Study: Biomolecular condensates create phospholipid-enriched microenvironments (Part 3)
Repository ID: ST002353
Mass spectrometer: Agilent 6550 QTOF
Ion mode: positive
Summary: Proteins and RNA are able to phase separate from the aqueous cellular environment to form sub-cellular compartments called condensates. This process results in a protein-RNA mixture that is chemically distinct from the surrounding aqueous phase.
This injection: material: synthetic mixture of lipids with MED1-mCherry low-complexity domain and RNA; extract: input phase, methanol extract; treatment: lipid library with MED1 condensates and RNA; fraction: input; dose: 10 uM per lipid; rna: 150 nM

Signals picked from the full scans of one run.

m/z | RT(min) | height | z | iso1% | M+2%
143.081 | 28.23 | 1.2e4 | - | - | -
239.128 | 28.27 | 2.4e4 | - | - | -
306.131 | 28.29 | 2.5e4 | - | - | -
279.230 | 28.29 | 1.0e4 | - | - | -
155.107 | 28.30 | 1.9e4 | - | - | -
247.095 | 28.30 | 1.5e4 | - | - | -
229.180 | 28.30 | 1.1e4 | - | - | -
132.067 | 28.32 | 2.1e4 | - | - | -
185.155 | 28.34 | 1.5e4 | - | - | -
109.065 | 28.34 | 1.3e4 | - | - | -
233.116 | 28.34 | 1.1e4 | - | - | -
133.051 | 28.34 | 1.1e4 | - | - | -
211.206 | 28.34 | 9.6e3 | - | - | -
197.119 | 28.34 | 9.6e3 | - | - | -
449.288 | 28.35 | 1.0e4 | - | - | -
253.216 | 28.37 | 1.3e4 | - | - | -
232.156 | 28.37 | 1.1e4 | - | - | -
268.229 | 28.37 | 1.1e4 | - | - | -
121.052 | 28.37 | 9.3e3 | - | - | -
310.126 | 28.38 | 1.9e4 | - | - | -
229.174 | 28.38 | 1.1e4 | - | - | -
269.210 | 28.38 | 9.0e3 | - | - | -
174.077 | 28.43 | 4.3e4 | - | - | -
291.231 | 28.43 | 1.4e4 | - | - | -
179.144 | 28.43 | 1.2e4 | - | - | -
165.086 | 28.45 | 4.6e4 | - | - | -
165.049 | 28.45 | 4.3e4 | - | - | -
316.078 | 28.45 | 3.6e4 | - | - | -
219.168 | 28.45 | 3.4e4 | - | - | -
351.223 | 28.45 | 3.2e4 | - | - | -
195.096 | 28.45 | 3.1e4 | - | - | -
204.109 | 28.45 | 2.9e4 | - | - | -
285.165 | 28.45 | 2.6e4 | - | - | -
369.234 | 28.45 | 2.5e4 | - | - | -
227.195 | 28.45 | 2.3e4 | - | - | -
95.080 | 28.45 | 2.2e4 | - | - | -
283.197 | 28.45 | 2.1e4 | - | - | -
241.211 | 28.45 | 2.1e4 | - | - | -
183.096 | 28.45 | 2.0e4 | - | - | -
299.157 | 28.45 | 1.9e4 | - | - | -
219.097 | 28.45 | 1.9e4 | - | - | -
347.178 | 28.45 | 1.9e4 | - | - | -
213.179 | 28.45 | 1.8e4 | - | - | -
127.070 | 28.45 | 1.7e4 | - | - | -
303.194 | 28.45 | 1.7e4 | - | - | -
46.060 | 28.45 | 1.6e4 | - | - | -
179.065 | 28.45 | 1.6e4 | - | - | -
109.096 | 28.45 | 1.5e4 | - | - | -
261.236 | 28.45 | 1.5e4 | - | - | -
175.106 | 28.45 | 1.4e4 | - | - | -
331.050 | 28.45 | 1.3e4 | - | - | -
173.083 | 28.45 | 1.2e4 | - | - | -
281.169 | 28.45 | 1.2e4 | - | - | -
261.216 | 28.45 | 1.2e4 | - | - | -
253.209 | 28.45 | 1.2e4 | - | - | -
251.123 | 28.45 | 1.2e4 | - | - | -
249.141 | 28.45 | 1.1e4 | - | - | -
143.075 | 28.45 | 1.1e4 | - | - | -
238.219 | 28.50 | 4.1e4 | - | - | -
205.153 | 28.50 | 2.4e4 | - | - | -
291.261 | 28.50 | 2.3e4 | - | - | -
181.044 | 28.50 | 2.2e4 | - | - | -
322.232 | 28.50 | 2.1e4 | - | - | -
356.238 | 28.50 | 1.9e4 | - | - | -
267.188 | 28.50 | 1.9e4 | - | - | -
279.263 | 28.50 | 1.5e4 | - | - | -
273.215 | 28.50 | 1.3e4 | - | - | -
358.218 | 28.50 | 1.3e4 | - | - | -
195.168 | 28.50 | 1.1e4 | - | - | -
314.091 | 28.50 | 1.1e4 | - | - | -
232.150 | 28.50 | 9.8e3 | - | - | -
149.054 | 28.55 | 4.2e4 | - | - | -
269.169 | 28.55 | 3.7e4 | 1 | 27 | -
346.005 | 28.55 | 3.7e4 | - | - | -
249.216 | 28.55 | 3.5e4 | - | - | -
370.254 | 28.55 | 2.8e4 | - | - | -
138.086 | 28.55 | 2.4e4 | - | - | -
171.133 | 28.55 | 1.8e4 | - | - | -
210.115 | 28.55 | 1.8e4 | - | - | -
211.093 | 28.55 | 1.4e4 | - | - | -
247.200 | 28.55 | 1.3e4 | - | - | -
340.209 | 28.55 | 1.3e4 | - | - | -
123.075 | 28.55 | 1.3e4 | - | - | -
292.193 | 28.55 | 1.2e4 | - | - | -
233.110 | 28.55 | 1.1e4 | - | - | -
215.123 | 28.57 | 4.0e4 | - | - | -
141.086 | 28.57 | 3.4e4 | - | - | -
323.129 | 28.57 | 3.4e4 | - | - | -
224.123 | 28.57 | 3.1e4 | - | - | -
327.202 | 28.57 | 2.9e4 | - | - | -
205.081 | 28.57 | 2.1e4 | - | - | -
342.222 | 28.57 | 2.1e4 | - | - | -
282.274 | 28.57 | 2.1e4 | - | - | -
199.163 | 28.57 | 1.8e4 | - | - | -
223.121 | 28.57 | 1.4e4 | - | - | -
280.157 | 28.57 | 1.4e4 | - | - | -
185.148 | 28.57 | 1.2e4 | - | - | -
211.126 | 28.57 | 1.1e4 | - | - | -
211.163 | 28.57 | 1.0e4 | - | - | -
229.089 | 28.62 | 1.0e4 | - | - | -
270.144 | 28.62 | 9.8e3 | - | - | -
232.156 | 28.63 | 1.1e4 | - | - | -
163.112 | 28.63 | 1.0e4 | - | - | -
179.144 | 28.66 | 1.2e4 | - | - | -
211.206 | 28.66 | 9.8e3 | - | - | -
283.263 | 28.68 | 1.2e4 | - | - | -
227.130 | 28.70 | 1.3e4 | - | - | -
177.057 | 28.71 | 1.0e4 | - | - | -
247.219 | 28.77 | 1.4e4 | - | - | -
133.051 | 28.78 | 1.1e4 | - | - | -
122.097 | 28.78 | 9.3e3 | - | - | -
228.233 | 28.81 | 1.0e4 | - | - | -
259.200 | 28.83 | 1.5e4 | - | - | -
275.238 | 28.83 | 1.1e4 | - | - | -
279.230 | 28.83 | 1.0e4 | - | - | -
